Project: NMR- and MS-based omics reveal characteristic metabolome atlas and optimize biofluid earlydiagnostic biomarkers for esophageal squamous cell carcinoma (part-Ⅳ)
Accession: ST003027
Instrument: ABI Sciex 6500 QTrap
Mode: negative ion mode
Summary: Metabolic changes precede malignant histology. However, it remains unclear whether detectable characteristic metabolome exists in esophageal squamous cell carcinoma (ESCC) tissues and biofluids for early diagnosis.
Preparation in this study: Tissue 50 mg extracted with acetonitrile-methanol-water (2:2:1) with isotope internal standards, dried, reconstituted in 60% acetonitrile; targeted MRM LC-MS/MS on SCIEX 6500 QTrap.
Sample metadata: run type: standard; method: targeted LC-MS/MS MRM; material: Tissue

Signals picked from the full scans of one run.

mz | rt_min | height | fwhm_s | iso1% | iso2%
259.210 | 0.09 | 3.1e4 | 9 | - | -
375.300 | 0.96 | 6.5e4 | 7 | - | -
375.300 | 1.44 | 1.0e5 | 11 | - | -
101.300 | 1.75 | 6.5e2 | 19 | - | -
101.300 | 2.84 | 2.3e3 | 16 | - | -
91.050 | 3.05 | 4.2e3 | 4 | - | -
107.050 | 3.37 | 2.4e6 | 6 | - | -
91.050 | 3.43 | 4.5e3 | 7 | - | -
167.034 | 4.18 | 5.5e4 | 29 | - | -
107.050 | 4.18 | 1.3e4 | 8 | - | -
91.050 | 4.21 | 2.6e5 | 8 | - | -
88.971 | 4.56 | 7.6e1 | 9 | - | -
71.030 | 4.59 | 4.3e3 | 3 | - | -
91.050 | 4.69 | 4.2e3 | 10 | - | -
71.030 | 4.95 | 4.7e3 | 5 | - | -
107.050 | 4.98 | 1.9e4 | 5 | - | -
121.060 | 5.13 | 9.0e3 | 11 | - | -
71.030 | 5.29 | 4.0e5 | 9 | - | -
167.034 | 5.29 | 4.7e4 | 9 | - | -
88.971 | 5.75 | 6.3e2 | 10 | - | -
88.970 | 5.78 | 7.3e2 | 16 | - | -
67.020 | 6.01 | 3.6e3 | 36 | - | -
88.971 | 6.08 | 9.5e1 | 7 | - | -
121.060 | 6.15 | 7.4e4 | 6 | - | -
98.020 | 6.17 | 8.2e4 | 8 | - | -
121.060 | 6.46 | 8.3e3 | 12 | - | -
71.030 | 6.46 | 5.0e3 | 8 | - | -
88.970 | 6.56 | 9.1e1 | 10 | - | -
67.020 | 6.89 | 2.7e4 | 6 | - | -
88.970 | 7.04 | 3.4e2 | 4 | - | -
88.960 | 7.61 | 4.4e2 | 6 | - | -
88.970 | 7.82 | 6.8e2 | 12 | - | -
88.961 | 7.89 | 1.6e2 | 9 | - | -
88.960 | 8.45 | 2.4e3 | 8 | - | -
88.962 | 8.45 | 1.9e3 | 14 | - | -
88.960 | 8.47 | 1.9e3 | 8 | - | -
88.961 | 8.50 | 1.2e3 | 7 | - | -
88.970 | 8.75 | 5.4e2 | 7 | - | -
88.960 | 8.79 | 1.9e3 | 8 | - | -
88.961 | 8.83 | 1.6e3 | 9 | - | -
88.960 | 9.03 | 1.9e3 | 14 | - | -
88.960 | 9.07 | 2.8e3 | 12 | - | -
88.961 | 9.07 | 2.0e3 | 12 | - | -
88.960 | 9.09 | 2.7e3 | 13 | - | -
88.961 | 9.11 | 2.3e3 | 13 | - | -
88.962 | 9.12 | 1.9e3 | 14 | - | -
88.961 | 9.14 | 1.8e3 | 14 | - | -
88.962 | 9.23 | 6.9e2 | 4 | - | -
88.960 | 9.47 | 2.5e3 | 14 | - | -
88.960 | 9.51 | 3.2e3 | 10 | - | -
88.961 | 9.52 | 3.1e3 | 11 | - | -
88.962 | 9.52 | 3.0e3 | 11 | - | -
88.961 | 9.54 | 3.0e3 | 10 | - | -
88.960 | 9.54 | 2.9e3 | 11 | - | -
88.960 | 9.54 | 2.7e3 | 13 | - | -
88.961 | 9.55 | 3.0e3 | 10 | - | -
167.033 | 9.66 | 4.5e4 | 24 | - | -
88.960 | 10.21 | 4.5e3 | 24 | - | -
88.961 | 10.23 | 3.5e3 | 24 | - | -
88.961 | 10.27 | 4.3e3 | 24 | - | -
88.960 | 10.30 | 4.6e3 | 26 | - | -
88.960 | 10.34 | 4.4e3 | 27 | - | -
88.960 | 10.35 | 4.0e3 | 24 | - | -
221.081 | 10.85 | 8.2e1 | 3 | - | -
71.040 | 10.91 | 2.4e2 | 6 | - | -
88.960 | 10.95 | 2.0e2 | 6 | - | -
88.960 | 11.08 | 2.0e2 | 6 | - | -
71.040 | 11.25 | 3.2e2 | 13 | - | -
88.960 | 11.26 | 1.5e2 | 10 | - | -
179.081 | 11.59 | 7.2e2 | 4 | - | -
221.081 | 11.79 | 2.4e2 | 5 | - | -
160.980 | 11.81 | 8.2e3 | 5 | - | -
160.981 | 11.81 | 6.8e3 | 6 | - | -
179.080 | 11.83 | 3.3e4 | 6 | - | -
179.081 | 11.83 | 3.1e4 | 4 | - | -
71.040 | 11.83 | 1.1e4 | 6 | - | -
221.081 | 12.02 | 1.6e2 | 5 | - | -
160.981 | 12.10 | 2.8e2 | 5 | - | -
179.081 | 12.30 | 9.1e2 | 5 | - | -
179.080 | 12.32 | 4.7e2 | 8 | - | -
221.080 | 12.32 | 3.2e2 | 7 | - | -
179.081 | 12.60 | 1.0e3 | 5 | - | -
221.080 | 12.60 | 1.6e2 | 8 | - | -
71.040 | 12.63 | 5.6e2 | 10 | - | -
179.080 | 12.89 | 5.1e4 | 5 | - | -
160.980 | 12.89 | 1.1e4 | 5 | - | -
160.981 | 12.89 | 1.0e4 | 7 | - | -
160.980 | 13.18 | 1.3e3 | 6 | - | -
160.980 | 13.34 | 9.6e2 | 6 | - | -
221.080 | 13.37 | 1.8e3 | 20 | - | -
221.120 | 13.76 | 3.8e2 | 6 | - | -
160.990 | 13.77 | 8.1e2 | 3 | - | -
71.040 | 13.78 | 4.5e3 | 5 | - | -
160.990 | 13.91 | 6.2e2 | 6 | - | -
160.990 | 14.06 | 5.6e2 | 9 | - | -
221.080 | 14.07 | 2.7e2 | 5 | - | -
243.027 | 14.25 | 4.1e4 | 7 | - | -
221.120 | 14.25 | 8.8e3 | 7 | - | -
71.040 | 14.25 | 3.0e3 | 5 | - | -
102.050 | 14.56 | 4.8e5 | 6 | - | -
341.080 | 15.14 | 2.1e2 | 6 | - | -
243.027 | 15.61 | 3.0e4 | 17 | - | -
341.080 | 15.71 | 3.3e3 | 7 | - | -
85.060 | 15.91 | 9.2e2 | 7 | - | -
85.060 | 16.19 | 9.2e2 | 8 | - | -
85.060 | 16.33 | 1.7e3 | 7 | - | -
85.060 | 16.48 | 2.0e3 | 4 | - | -
85.060 | 16.78 | 1.1e3 | 6 | - | -
158.800 | 17.28 | 2.7e4 | 6 | - | -
85.060 | 17.43 | 5.5e2 | 5 | - | -
85.060 | 17.69 | 2.2e3 | 3 | - | -
158.800 | 17.96 | 2.4e3 | 6 | - | -
158.800 | 18.28 | 3.7e2 | 6 | - | -
